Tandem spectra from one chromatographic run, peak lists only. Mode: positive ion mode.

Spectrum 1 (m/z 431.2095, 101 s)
mz,intensity
171.0961,2
225.0413,8
225.0627,3
225.1864,3
226.1881,4
257.1754,4
258.1757,5
310.2090,2
349.2098,9
395.2875,2
396.2829,10
413.2964,2
414.2920,26
431.2098,100

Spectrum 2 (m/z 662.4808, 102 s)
mz,intensity
199.1316,2
257.1756,7
285.2043,7
343.2467,17
358.1740,2
371.2771,13
455.2997,9
541.3701,51
617.1823,3
627.4415,100
645.4515,32
662.4789,67

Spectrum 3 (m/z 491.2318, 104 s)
mz,intensity
117.0144,5
165.0299,11
183.0420,19
211.1306,32
229.0023,44
239.1618,19
268.1353,8
275.1959,8
303.2321,10
379.1082,12
435.1698,100
473.3596,5
474.3590,5
491.2330,46

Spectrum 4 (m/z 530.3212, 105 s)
mz,intensity
171.1018,4
257.1735,6
389.3032,17
427.2657,11
513.3392,100
513.4152,3

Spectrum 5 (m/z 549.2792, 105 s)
mz,intensity
59.0624,3
119.0860,2
133.0615,1
184.0743,2
415.2009,1
428.2568,2
437.1904,28
489.3095,2
513.2891,2
514.3596,3
531.3602,2
531.4283,1
532.1888,4
549.2823,100

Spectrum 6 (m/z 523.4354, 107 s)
mz,intensity
86.0982,3
104.1080,19
105.1110,6
124.9993,5
184.0730,100
185.0761,29
340.2933,4
446.2712,3
505.3468,46

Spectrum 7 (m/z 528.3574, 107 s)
mz,intensity
104.1085,3
219.0520,2
257.1782,2
339.2899,5
353.1304,3
387.2831,3
425.2609,4
443.3275,2
469.2902,25
487.1964,23
487.3092,3
493.4033,5
511.3252,31
528.3588,100

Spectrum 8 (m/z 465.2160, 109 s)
mz,intensity
119.0849,8
197.0698,8
220.1241,32
223.1477,13
225.0613,7
235.1470,100
237.1639,29
281.1060,16
313.1355,10
331.1446,54
429.3281,7
430.3435,7
448.3483,26
465.2178,33

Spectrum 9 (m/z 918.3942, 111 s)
mz,intensity
521.1393,5
594.1621,10
638.1555,72
656.1603,9
918.3933,100

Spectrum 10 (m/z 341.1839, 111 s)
mz,intensity
95.0935,3
152.0614,7
165.0687,8
166.0741,4
228.0889,4
229.0502,3
284.1669,3
285.1718,3
309.2251,10
323.2295,5
324.1652,12
324.2503,5
341.1826,100

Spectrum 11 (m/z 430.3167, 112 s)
mz,intensity
125.0949,4
139.1104,4
171.1006,12
221.1494,2
225.1841,35
239.1622,4
257.1727,100
273.1868,5
291.1973,4
370.2101,3
383.1845,4
395.2779,76
413.2894,86
430.3137,75

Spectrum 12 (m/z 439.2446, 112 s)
mz,intensity
133.0641,2
135.0801,5
207.1020,3
263.1261,4
305.1769,3
319.1925,100
320.1951,5
379.2152,20
439.2454,41

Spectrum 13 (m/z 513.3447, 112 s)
mz,intensity
171.1008,4
184.0720,3
221.1530,2
239.1635,3
257.1735,6
328.2053,2
409.2548,3
427.2701,8
432.3902,2
457.1509,58
460.3832,2
478.3930,4
496.4071,4
513.3430,100

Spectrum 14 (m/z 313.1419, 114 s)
mz,intensity
91.0554,60
142.1198,3
149.0232,100
171.1112,3
173.1259,3
205.0828,30
220.1252,10
227.1675,8
235.1496,7
239.0682,3
296.1784,5
296.2136,3
296.2671,6
313.1392,55

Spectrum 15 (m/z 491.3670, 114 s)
mz,intensity
117.0094,3
147.0208,4
165.0316,8
183.0401,12
211.1297,14
229.0019,36
239.1611,4
303.2311,5
379.1043,8
435.1680,97
491.3690,100

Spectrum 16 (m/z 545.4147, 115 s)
mz,intensity
104.1081,5
146.9816,2
339.2870,1
340.2914,3
485.2676,11
486.2654,61
527.4039,2
545.4136,100

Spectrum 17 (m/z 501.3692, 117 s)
mz,intensity
59.0623,17
88.1148,2
219.1080,2
353.1797,5
417.1977,8
420.3841,4
424.3790,3
448.3947,3
460.0840,9
460.1128,4
483.3910,5
484.4102,5
501.3719,100

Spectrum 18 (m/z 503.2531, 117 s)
mz,intensity
171.1120,7
231.1736,7
313.1155,21
369.1762,6
382.1844,15
435.1695,10
444.2343,6
444.2516,33
444.2680,13
447.1866,47
460.2401,7
486.2781,7
486.3014,6
503.2581,100

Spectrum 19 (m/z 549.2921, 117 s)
mz,intensity
119.0853,22
120.0888,8
133.0649,4
184.0733,5
263.1279,6
264.1294,4
397.2022,2
398.2018,7
412.1828,4
437.1914,7
490.2410,5
532.2757,100

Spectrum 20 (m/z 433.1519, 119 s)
mz,intensity
57.0724,2
147.0213,3
147.1177,3
215.1390,5
223.0514,11
241.0629,3
244.9948,3
271.2036,7
279.1105,7
321.0267,17
335.1797,13
377.0900,32
416.2124,4
433.1515,100

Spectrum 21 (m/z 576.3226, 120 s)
mz,intensity
88.1133,16
119.0857,13
133.0651,3
235.1479,1
243.1029,1
263.1270,5
307.1166,2
397.2002,6
411.1819,2
433.1596,1
531.2708,35
576.3243,100

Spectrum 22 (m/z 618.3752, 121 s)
mz,intensity
88.0765,1
88.1131,27
119.0864,2
263.1308,1
397.2031,1
474.2654,1
531.2712,7
533.3391,2
557.1588,1
558.1641,1
559.1689,4
616.3848,1
618.3751,100

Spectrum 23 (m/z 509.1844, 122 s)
mz,intensity
223.0511,13
241.0610,3
321.0277,5
323.0323,5
335.1819,3
378.0948,4
379.0973,8
380.0948,9
397.0621,10
436.1617,10
453.1227,29
492.2238,22
492.3412,3
509.1832,100

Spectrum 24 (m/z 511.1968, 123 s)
mz,intensity
86.0977,4
104.1079,21
105.1106,6
124.9993,6
184.0726,100
185.0753,30
258.1090,2
327.2896,2
328.2920,6
434.2719,3
455.1346,16
493.3464,57
511.1963,46

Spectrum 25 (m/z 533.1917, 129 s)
mz,intensity
104.1074,3
119.0853,4
120.0885,2
161.0953,13
175.1110,5
231.1734,30
328.2924,3
382.1818,100
473.2615,7
474.2639,39
533.1892,66

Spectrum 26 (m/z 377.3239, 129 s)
mz,intensity
147.0196,4
195.1225,6
256.9691,2
294.2718,2
295.1939,100
313.2032,4
321.0293,8
336.2229,9

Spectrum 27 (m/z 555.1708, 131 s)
mz,intensity
404.1649,22
555.1722,100

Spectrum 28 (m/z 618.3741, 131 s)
mz,intensity
88.1131,21
397.2124,1
497.3456,5
499.1382,1
499.1635,1
500.1570,1
531.2772,2
533.3358,1
533.3524,1
557.4597,1
558.4474,2
559.1675,12
577.3979,1
618.3738,100

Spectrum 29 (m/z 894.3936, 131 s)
mz,intensity
521.1390,6
594.1682,13
638.1561,94
656.1656,10
894.3937,100

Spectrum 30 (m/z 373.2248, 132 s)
mz,intensity
246.2293,6
264.2383,14
290.1127,10
295.1945,100
296.1865,9
302.2936,4
313.2059,10
315.1677,9
332.1846,5
338.2862,24
355.2224,25
355.2516,5
356.2892,8
373.2210,15

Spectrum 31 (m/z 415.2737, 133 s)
mz,intensity
119.0867,2
295.1934,100
296.1996,2
313.2037,4
355.2151,23
415.2782,14

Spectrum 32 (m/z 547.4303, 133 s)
mz,intensity
59.0617,2
146.9809,4
342.3057,5
427.2864,2
433.3203,2
443.3225,4
465.3285,2
487.3048,14
488.2803,17
506.3181,2
529.4246,8
530.2609,2
530.3565,5
547.4276,100

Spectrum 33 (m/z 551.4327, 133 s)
mz,intensity
119.0854,3
161.0950,4
231.1731,9
232.1767,10
295.1943,34
382.1832,21
383.1851,64
534.1942,100
534.2823,10
551.4334,35

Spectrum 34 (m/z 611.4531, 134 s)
mz,intensity
279.2317,3
280.2348,2
295.1937,100
313.2053,3
355.2156,9
551.3519,3
551.4293,88
558.4558,3
576.4667,6
593.4300,2
594.4772,4

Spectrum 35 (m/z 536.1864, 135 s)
mz,intensity
184.0738,23
221.1507,14
223.1705,28
231.1738,19
279.2285,11
347.2948,24
383.1710,11
384.1816,14
385.1808,19
465.3710,20
478.2033,23
501.3892,44
519.3994,100
536.1909,86

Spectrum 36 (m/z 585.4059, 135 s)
mz,intensity
59.0636,8
89.0606,13
133.0858,23
134.0885,7
177.1110,16
178.1140,5
371.2265,64
372.2297,73
465.3210,14
525.3386,3
550.4507,6
567.3891,5
568.4538,26
585.4034,100

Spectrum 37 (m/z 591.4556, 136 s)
mz,intensity
59.0638,5
289.1463,1
311.2149,1
319.2186,1
339.2493,6
531.3359,2
532.2703,1
533.3378,1
559.3928,1
573.4551,1
589.5754,1
591.4549,100

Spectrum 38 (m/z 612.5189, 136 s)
mz,intensity
185.1144,5
279.2317,11
296.1994,5
315.2468,4
391.3568,15
405.3708,12
435.3441,18
531.4730,4
541.4678,5
552.4388,8
559.4680,52
577.4789,100
595.4909,63
612.5137,42

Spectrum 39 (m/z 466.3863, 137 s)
mz,intensity
85.0297,2
189.1619,2
207.1709,3
221.1270,2
236.1496,3
331.1419,2
332.1491,3
389.3358,3
395.3263,2
403.3520,11
413.3373,18
431.3516,22
449.3634,24
466.3853,100

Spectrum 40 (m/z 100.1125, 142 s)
mz,intensity
53.0440,4
55.0584,100
59.0674,3
83.0881,84
100.1140,98

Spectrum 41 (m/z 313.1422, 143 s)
mz,intensity
65.0396,5
91.0556,72
121.0275,2
142.0845,3
149.0221,100
184.1124,3
205.0848,40
212.1376,5
235.1510,7
239.0566,3
239.0725,3
295.2014,5
296.2282,6
313.1395,56

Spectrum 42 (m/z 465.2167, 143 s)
mz,intensity
209.1295,7
220.1219,40
223.1514,18
235.1464,100
237.1612,24
281.1102,19
313.1375,10
331.1447,98
361.2043,18
403.2061,7
405.2033,7
405.2220,11
429.3590,8
465.2211,46

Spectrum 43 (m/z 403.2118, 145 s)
mz,intensity
321.2086,64
339.2161,4
343.2003,12
362.2492,5
403.2117,100

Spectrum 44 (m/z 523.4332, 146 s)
mz,intensity
59.0624,6
184.0750,5
283.1693,28
339.2326,51
380.0913,7
403.2100,53
459.4218,10
463.2118,13
469.3999,18
482.1819,6
487.4172,19
505.4252,87
506.2145,16
523.4356,100

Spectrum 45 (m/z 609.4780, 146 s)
mz,intensity
327.2256,100
574.4567,4
609.4750,18

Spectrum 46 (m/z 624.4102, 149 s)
mz,intensity
59.0622,40
104.1107,9
295.1054,6
503.2621,6
506.2774,7
506.3095,6
524.3694,25
525.3718,25
562.3131,100
563.1929,8
564.3263,22
607.4368,8
607.4671,4
624.4009,96

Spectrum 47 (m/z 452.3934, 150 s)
mz,intensity
89.0606,14
133.0851,23
151.0947,3
177.1107,6
195.1223,3
239.1475,100
435.3649,47
452.3911,97

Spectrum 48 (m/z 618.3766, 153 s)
mz,intensity
88.0766,1
88.1137,25
119.0899,1
133.0606,1
339.2588,1
340.2544,2
397.1956,2
499.1446,1
500.1511,2
514.1599,1
531.2687,15
558.1475,1
559.1661,7
618.3724,100

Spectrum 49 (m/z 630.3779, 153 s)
mz,intensity
100.1131,8
119.0857,10
133.0659,2
235.1484,2
263.1289,3
307.1176,3
397.2006,7
411.1832,3
531.2714,57
600.3033,1
630.3751,100

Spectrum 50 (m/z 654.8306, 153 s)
mz,intensity
337.0228,4
393.0849,4
469.1155,2
525.1774,13
526.1821,9
581.2401,43
582.2440,32
637.3018,82
638.3054,100

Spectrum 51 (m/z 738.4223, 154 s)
mz,intensity
60.0858,3
100.1134,10
101.1102,13
102.0921,16
102.1287,84
525.1756,6
581.2407,35
637.2994,100
659.2895,4

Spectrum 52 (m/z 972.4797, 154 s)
mz,intensity
525.1764,2
581.2402,15
637.3000,100
638.3062,13
654.3267,29
655.3327,3
972.4733,21

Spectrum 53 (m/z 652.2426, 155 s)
mz,intensity
89.0594,2
184.0706,4
413.3267,5
579.2195,11
635.2281,7
635.2878,100
637.2983,6
645.3135,4

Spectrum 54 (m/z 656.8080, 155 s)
mz,intensity
525.1757,8
526.1774,5
527.1823,8
581.2402,35
582.2433,9
583.2458,36
584.2460,11
616.1745,11
637.3022,94
638.3032,9
639.3086,100
640.3116,40
654.3296,10
656.8057,23

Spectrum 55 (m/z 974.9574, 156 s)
mz,intensity
581.2385,16
582.2452,3
637.3016,100
638.3063,17
639.3029,6
640.3120,4
654.3287,19
655.3315,4
656.3378,2
659.2834,73
660.2869,8
966.4363,4
966.9330,2
974.9510,68

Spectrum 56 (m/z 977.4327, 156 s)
mz,intensity
659.2838,100
660.2890,8
977.4300,68

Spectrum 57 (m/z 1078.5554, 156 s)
mz,intensity
119.0849,4
397.1971,6
411.1777,4
531.2714,100
548.2974,12
659.2952,2
1078.5608,40

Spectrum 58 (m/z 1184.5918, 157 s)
mz,intensity
119.0861,3
397.1995,5
411.1801,3
531.2714,100
548.2979,11
637.3027,9
654.3239,3
1184.5924,49

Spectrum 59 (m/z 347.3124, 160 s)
mz,intensity
89.0611,39
98.9862,17
151.0959,78
174.9898,15
175.9982,39
177.9924,18
228.1287,15
264.0820,25
264.1245,16
264.1747,22
305.1489,20
330.0061,100
330.2320,19
330.2709,38

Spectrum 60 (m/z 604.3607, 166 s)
mz,intensity
59.0500,1
74.0983,18
119.0853,3
133.0649,1
263.1262,2
487.2787,2
531.2667,11
544.3665,2
546.3511,6
563.2204,1
587.3318,2
587.4333,1
602.4238,1
604.3610,100

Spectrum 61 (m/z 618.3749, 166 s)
mz,intensity
88.0764,2
88.1133,36
119.0841,2
263.1270,1
397.1965,1
411.1764,1
531.2717,11
558.1423,1
559.1683,7
618.3716,100

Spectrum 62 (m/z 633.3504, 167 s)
mz,intensity
102.1285,3
103.0864,2
498.1471,9
555.1385,3
556.1531,5
557.1622,5
560.1430,4
571.1747,17
615.1498,2
615.1714,3
616.1747,100
633.3527,35

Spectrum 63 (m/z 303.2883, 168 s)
mz,intensity
59.0619,81
88.1174,75
89.0618,49
107.0731,67
109.0995,54
181.0137,71
199.0267,46
220.9698,44
242.9892,92
268.1620,58
268.2267,70
286.1479,50
286.1697,52
303.2873,100

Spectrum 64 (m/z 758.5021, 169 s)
mz,intensity
184.0725,18
257.1750,3
427.2650,2
485.2955,2
655.3843,2
741.4709,98
758.5005,100

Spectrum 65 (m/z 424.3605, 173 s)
mz,intensity
88.1139,3
89.0623,12
133.0855,14
151.0937,3
177.1124,3
195.1275,3
239.1483,81
323.2241,6
325.2865,4
383.2490,2
407.3342,29
407.3590,5
424.3594,100

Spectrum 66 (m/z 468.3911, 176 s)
mz,intensity
89.0587,2
133.0857,6
177.1132,5
221.1390,2
283.1725,36
294.3140,3
405.3694,7
415.3377,2
415.3587,10
425.2938,3
433.3661,13
450.3233,4
451.3662,11
468.3943,100

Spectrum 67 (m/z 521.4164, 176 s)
mz,intensity
155.1052,3
331.2943,6
337.2101,3
349.3061,6
375.3610,4
387.2392,3
391.3527,6
468.3949,3
486.4095,4
503.4104,35
504.3100,6
504.3914,3
504.4204,8
521.4149,100

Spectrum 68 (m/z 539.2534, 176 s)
mz,intensity
104.1099,10
105.1089,8
159.0791,24
175.0101,8
184.0734,52
185.0810,12
223.1671,8
231.0798,9
280.2337,10
392.3498,8
504.4103,37
521.3762,32
522.4174,53
539.2535,100

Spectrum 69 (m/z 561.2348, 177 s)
mz,intensity
501.3123,3
502.2847,3
502.3033,2
502.3209,2
525.4586,3
543.4614,1
559.5917,2
561.2320,100

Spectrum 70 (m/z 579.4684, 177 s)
mz,intensity
59.0628,17
119.0869,7
120.0910,1
141.1280,1
171.0937,3
519.2313,1
533.2880,3
534.2940,2
543.4811,2
561.2322,6
561.4998,14
579.4711,100

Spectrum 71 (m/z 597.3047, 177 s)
mz,intensity
59.0624,9
437.3932,8
455.1316,20
455.1436,3
534.8472,5
537.2809,14
544.4736,12
561.4923,7
562.4801,12
562.4946,11
567.2334,5
579.4470,10
579.4873,38
597.3036,100

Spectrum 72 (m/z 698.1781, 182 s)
mz,intensity
498.1414,4
521.1351,13
594.1645,18
638.1542,100
656.1698,9
698.1703,51

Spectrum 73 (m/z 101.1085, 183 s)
mz,intensity
55.0587,9
56.0622,6
59.0631,52
60.0460,7
60.0540,3
84.0918,12
101.1103,100

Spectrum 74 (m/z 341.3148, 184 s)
mz,intensity
59.0636,16
85.0665,2
152.0626,4
165.0665,5
167.0853,3
215.0226,2
229.0354,3
247.0575,4
322.1899,4
323.2249,100
323.2663,2
341.3174,10

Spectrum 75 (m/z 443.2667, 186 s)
mz,intensity
309.2102,24
323.2254,100
327.2213,2
341.2338,4
383.2457,25
443.2655,36

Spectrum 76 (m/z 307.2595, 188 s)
mz,intensity
55.0577,2
93.0765,2
127.0876,3
191.0684,4
206.0922,4
219.1480,5
222.1535,4
223.0848,4
224.1088,5
307.2570,100

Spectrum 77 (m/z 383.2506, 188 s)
mz,intensity
323.2248,100
324.2360,2
341.2408,3
383.2513,41

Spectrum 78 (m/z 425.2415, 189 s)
mz,intensity
80.9493,8
240.1579,4
323.2287,28
324.2273,100
343.1938,11
365.2572,3
367.2709,3
367.2851,5
383.2521,5
384.2455,21
384.2782,3
407.3507,4
408.3274,3
425.2406,41

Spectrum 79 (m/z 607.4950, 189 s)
mz,intensity
323.2256,95
547.2562,3
607.4933,100

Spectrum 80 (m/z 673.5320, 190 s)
mz,intensity
329.2420,100
367.2798,18
389.2644,6
613.4986,4
673.5326,61

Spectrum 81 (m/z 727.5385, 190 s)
mz,intensity
309.2087,17
323.2238,6
383.2473,8
443.2650,22
607.4915,7
667.5150,100
727.5388,12

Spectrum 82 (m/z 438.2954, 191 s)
mz,intensity
89.0610,3
113.0008,11
133.0865,3
169.0260,66
239.1480,10
253.1246,2
397.2379,4
403.3388,2
419.9252,2
421.2678,100
421.3502,8
438.2973,30

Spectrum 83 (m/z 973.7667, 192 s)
mz,intensity
367.2916,2
615.4650,12
616.1464,2
616.1844,2
628.4093,2
629.4748,16
689.4975,90
728.4724,2
913.7258,3
973.7687,100

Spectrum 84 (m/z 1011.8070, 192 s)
mz,intensity
309.2093,5
383.2435,3
401.2544,3
653.5036,3
667.5151,100
727.5388,11
951.7964,2
1011.8049,100

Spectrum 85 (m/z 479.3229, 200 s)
mz,intensity
59.0633,12
88.0769,4
88.1139,100
89.1169,27
149.0230,3
461.3900,4
479.3195,56

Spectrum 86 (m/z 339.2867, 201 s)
mz,intensity
98.9780,3
114.9616,5
121.0983,3
158.9963,7
219.0169,9
225.0986,3
238.1097,3
256.9624,13
278.9661,3
280.0964,3
281.1556,3
283.1740,14
321.2950,3
339.2878,100

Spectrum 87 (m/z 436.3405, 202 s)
mz,intensity
71.0881,7
88.1142,3
149.0229,42
167.0386,11
275.1602,2
279.1581,5
354.2296,2
376.2045,3
391.2864,47
401.3036,2
401.3524,1
419.3221,5
419.3701,5
436.3369,100

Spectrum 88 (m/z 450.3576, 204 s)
mz,intensity
59.0639,100
60.0634,28
60.0845,21
88.1142,19
149.0159,4
151.0863,6
167.0679,8
184.0950,4
349.2424,17
391.2816,20
409.3156,3
409.3456,44
415.3361,27
433.3389,26

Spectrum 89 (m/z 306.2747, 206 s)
mz,intensity
57.0719,2
73.0632,3
84.0843,3
88.1132,14
113.0635,10
161.1299,4
219.1728,38
264.9865,10
271.1785,7
289.2349,17
289.2772,8
306.2748,100

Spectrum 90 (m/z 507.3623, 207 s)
mz,intensity
119.0894,1
211.0916,1
241.0604,1
297.2694,2
297.2870,1
335.1306,5
357.1767,3
384.1776,2
425.3045,1
434.1574,2
447.3839,1
489.3600,1
490.2768,4
507.3646,100

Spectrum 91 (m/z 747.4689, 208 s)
mz,intensity
177.0935,4
178.0947,7
276.0990,4
294.1090,9
400.1556,3
438.1951,14
506.1899,52
562.2463,27
562.2670,7
614.1736,9
616.1650,14
618.3173,100
674.3735,36
730.4330,16

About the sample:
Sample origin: Homo sapiens
Sample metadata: clinical group: control (non-SIDS death); method: positive mode; material: postmortem serum
Project: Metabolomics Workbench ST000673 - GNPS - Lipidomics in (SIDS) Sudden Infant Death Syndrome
